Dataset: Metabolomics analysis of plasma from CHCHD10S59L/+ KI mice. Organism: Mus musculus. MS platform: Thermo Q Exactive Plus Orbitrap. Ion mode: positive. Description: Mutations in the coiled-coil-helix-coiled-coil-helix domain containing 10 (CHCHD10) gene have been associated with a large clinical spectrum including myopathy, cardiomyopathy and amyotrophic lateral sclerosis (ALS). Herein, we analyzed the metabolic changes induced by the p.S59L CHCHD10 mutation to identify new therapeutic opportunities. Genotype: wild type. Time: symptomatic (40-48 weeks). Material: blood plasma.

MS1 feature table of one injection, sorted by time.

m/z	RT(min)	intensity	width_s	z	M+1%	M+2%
297.091	1.34	9.8e5	2	-	-	-
207.139	1.34	7.4e5	5	-	-	-
524.454	1.34	7.0e5	2	-	-	-
233.075	1.34	5.2e5	2	-	-	-
223.134	1.34	5.0e5	3	-	-	-
111.045	1.34	4.7e5	5	-	-	-
215.165	1.34	4.1e5	2	-	-	-
197.118	1.34	3.9e5	4	-	-	-
124.087	1.34	3.9e5	3	-	-	-
133.065	1.34	3.5e5	3	-	-	-
251.176	1.35	2.0e6	2	1	15	-
288.254	1.35	1.7e6	2	-	-	-
507.331	1.35	9.7e5	2	-	-	-
179.107	1.35	8.3e5	9	-	-	-
222.150	1.35	7.2e5	2	-	-	-
166.123	1.35	7.0e5	2	-	-	-
240.160	1.35	6.9e5	5	-	-	-
164.020	1.35	5.6e5	1	-	-	-
377.172	1.35	4.9e5	2	-	-	-
277.192	1.35	4.3e5	2	-	-	-
321.218	1.35	4.3e5	2	-	-	-
336.218	1.35	3.5e5	2	-	-	-
214.144	1.35	1.4e6	6	-	-	-
437.375	1.35	1.2e6	2	-	-	-
176.107	1.35	8.1e5	2	-	-	-
229.144	1.35	8.1e5	3	-	-	-
280.155	1.35	7.5e5	4	-	-	-
240.079	1.35	6.3e5	2	-	-	-
173.097	1.35	5.2e5	3	-	-	-
209.118	1.35	2.1e6	4	1	13	-
203.128	1.35	1.9e6	2	-	-	-
187.133	1.35	1.6e6	3	-	-	-
180.139	1.35	1.5e6	2	-	-	-
164.144	1.35	1.4e6	2	-	-	-
211.133	1.35	1.2e6	5	-	-	-
185.118	1.35	1.0e6	4	-	-	-
251.201	1.35	6.4e5	2	-	-	-
348.216	1.35	6.2e5	4	-	-	-
309.182	1.35	5.1e5	2	-	-	-
189.066	1.35	4.4e5	2	-	-	-
496.422	1.36	1.9e6	2	1	26	-
271.202	1.36	8.5e5	2	-	-	-
379.179	1.36	5.8e5	2	-	-	-
345.182	1.36	5.7e5	2	-	-	-
122.105	1.36	4.8e5	3	-	-	-
333.145	1.36	4.3e5	2	-	-	-
220.131	1.36	1.3e6	2	-	-	-
487.362	1.36	1.2e6	2	-	-	-
169.134	1.36	9.3e5	2	-	-	-
350.232	1.36	8.1e5	5	-	-	-
152.071	1.36	6.9e5	8	-	-	-
294.171	1.36	6.4e5	1	-	-	-
151.097	1.36	6.1e5	2	-	-	-
301.119	1.37	1.7e6	4	-	-	-
216.196	1.37	1.3e6	2	-	-	-
481.365	1.37	1.2e6	3	1	33	-
465.369	1.37	1.1e6	2	-	-	-
99.081	1.37	8.7e5	16	-	-	-
425.376	1.37	8.5e5	2	-	-	-
59.037	1.37	6.2e5	1	-	-	-
89.060	1.37	5.6e5	1	-	-	-
453.370	1.37	1.8e6	2	-	-	-
330.247	1.37	1.4e6	2	-	-	-
65.039	1.37	1.4e6	2	-	-	-
217.192	1.37	1.4e6	2	-	-	-
394.224	1.37	1.1e6	2	-	-	-
212.092	1.37	9.7e5	4	-	-	-
224.186	1.37	7.6e5	1	-	-	-
409.344	1.37	6.9e5	1	-	-	-
279.171	1.37	6.7e5	4	-	-	-
87.045	1.37	6.1e5	2	-	-	-
167.107	1.38	1.6e6	3	-	-	-
596.511	1.38	1.0e6	1	-	-	-
106.066	1.38	9.8e5	2	-	-	-
59.050	1.38	8.5e5	3	-	-	-
113.060	1.38	8.5e5	3	-	-	-
72.045	1.38	8.3e5	2	-	-	-
73.066	1.38	6.9e5	3	-	-	-
634.803	1.38	5.8e5	2	-	-	-
654.151	1.38	5.5e5	2	-	-	-
101.060	1.38	4.7e5	4	-	-	-
185.129	1.38	4.6e5	1	-	-	-
775.569	1.38	1.9e6	2	2	74	-
695.512	1.38	1.6e6	2	2	78	-
540.448	1.38	1.5e6	3	-	-	-
673.500	1.38	1.4e6	2	2	57	-
80.050	1.38	1.4e6	4	-	-	-
361.140	1.38	1.3e6	2	-	-	-
710.518	1.38	1.3e6	2	-	-	-
798.083	1.38	1.1e6	3	-	-	-
754.057	1.38	1.1e6	2	-	-	-
132.081	1.38	1.1e6	3	-	-	-
731.542	1.38	9.7e5	3	-	-	-
551.356	1.38	8.9e5	1	-	-	-
827.103	1.38	8.5e5	2	-	-	-
513.420	1.38	8.4e5	2	-	-	-
812.097	1.38	7.5e5	1	-	-	-
357.239	1.38	7.2e5	3	-	-	-
69.034	1.38	7.1e5	2	-	-	-
629.796	1.38	7.1e5	2	3	140	-
681.497	1.38	7.1e5	2	-	-	-
82.066	1.38	6.9e5	2	-	-	-
819.593	1.38	6.6e5	3	-	-	-
668.491	1.38	6.1e5	3	-	-	-
244.119	1.38	5.7e5	4	-	-	-
260.150	1.38	5.4e5	6	-	-	-
409.190	1.38	5.1e5	3	-	-	-
658.482	1.38	4.9e5	3	-	-	-
688.505	1.39	1.9e6	2	2	107	-
724.534	1.39	1.8e6	2	2	70	-
324.266	1.39	1.5e6	2	-	-	-
644.476	1.39	1.5e6	3	2	48	-
739.539	1.39	1.4e6	3	2	118	-
782.576	1.39	1.3e6	3	-	-	-
804.589	1.39	1.3e6	2	2	74	-
584.475	1.39	9.7e5	2	-	-	-
211.114	1.39	9.4e5	6	-	-	-
102.092	1.39	8.7e5	2	-	-	-
761.552	1.39	8.1e5	2	-	-	-
630.964	1.39	8.0e5	2	-	-	-
571.754	1.39	7.7e5	3	-	-	-
606.112	1.39	7.1e5	2	-	-	-
601.441	1.39	7.0e5	3	-	-	-
270.171	1.39	6.8e5	3	-	-	-
340.213	1.39	6.1e5	7	-	-	-
426.323	1.39	5.7e5	2	-	-	-
397.308	1.39	5.0e5	3	-	-	-
177.092	1.39	4.9e5	5	-	-	-
108.081	1.39	4.2e5	8	-	-	-
355.260	1.39	1.9e6	2	-	-	-
768.561	1.39	1.5e6	3	2	69	-
157.134	1.39	1.4e6	2	-	-	-
113.097	1.39	1.3e6	3	-	-	-
615.457	1.39	1.3e6	2	2	47	-
140.107	1.39	1.2e6	2	-	-	-
516.300	1.39	1.0e6	2	-	-	-
561.751	1.39	1.0e6	1	-	-	-
610.783	1.39	9.9e5	2	-	-	-
557.078	1.39	9.5e5	2	3	130	-
283.239	1.39	9.4e5	1	-	-	-
212.129	1.39	9.1e5	3	-	-	-
185.165	1.39	8.8e5	2	-	-	-
595.774	1.39	8.7e5	3	3	93	-
740.649	1.39	7.1e5	3	-	-	-
238.144	1.39	6.7e5	6	-	-	-
463.354	1.39	6.7e5	5	-	-	-
429.169	1.39	5.6e5	3	-	-	-
393.312	1.39	4.6e5	2	-	-	-
556.443	1.39	1.9e6	2	1	36	-
280.228	1.39	1.8e6	2	-	-	-
637.471	1.39	1.8e6	2	2	61	-
659.483	1.39	1.7e6	2	2	83	-
717.526	1.39	1.6e6	3	2	78	-
327.265	1.39	1.5e6	2	-	-	-
546.311	1.39	1.4e6	2	-	-	-
753.555	1.39	1.4e6	2	1	42	-
381.276	1.39	1.3e6	3	-	-	-
702.519	1.39	1.2e6	2	-	-	-
711.020	1.39	1.1e6	2	-	-	-
576.426	1.39	1.1e6	3	3	72	-
614.486	1.39	1.1e6	3	-	-	-
189.113	1.39	1.1e6	3	-	-	-
600.469	1.39	1.0e6	4	-	-	-
161.096	1.39	9.0e5	3	-	-	-
359.255	1.39	8.8e5	2	-	-	-
625.124	1.39	8.5e5	3	-	-	-
790.574	1.39	8.4e5	2	2	73	-
379.297	1.39	8.2e5	2	-	-	-
106.074	1.39	7.7e5	4	-	-	-
591.101	1.39	7.3e5	3	-	-	-
628.501	1.39	7.2e5	2	-	-	-
322.239	1.39	6.4e5	3	-	-	-
485.291	1.39	6.2e5	4	-	-	-
640.538	1.39	6.0e5	2	-	-	-
615.121	1.39	5.9e5	3	-	-	-
230.176	1.39	5.0e5	5	-	-	-
178.123	1.39	4.9e5	6	-	-	-
255.175	1.40	2.0e6	2	-	-	-
369.276	1.40	1.5e6	3	-	-	-
263.201	1.40	1.5e6	2	-	-	-
175.112	1.40	1.4e6	2	-	-	-
251.186	1.40	1.3e6	3	-	-	-
666.492	1.40	1.3e6	3	2	88	-
586.435	1.40	1.3e6	3	-	-	-
783.077	1.40	1.3e6	3	-	-	-
264.233	1.40	1.2e6	3	-	-	-
147.056	1.40	1.0e6	4	-	-	-
387.263	1.40	9.6e5	3	-	-	-
379.260	1.40	9.4e5	2	-	-	-
245.191	1.40	8.9e5	2	-	-	-
329.244	1.40	7.8e5	2	-	-	-
335.270	1.40	7.5e5	2	-	-	-
256.155	1.40	7.2e5	6	-	-	-
215.140	1.40	7.2e5	2	-	-	-
371.292	1.40	7.2e5	3	-	-	-
247.206	1.40	7.1e5	3	-	-	-
672.527	1.40	6.6e5	1	-	-	-
322.249	1.40	5.9e5	2	-	-	-
328.269	1.40	5.5e5	2	-	-	-
356.255	1.40	5.5e5	3	-	-	-
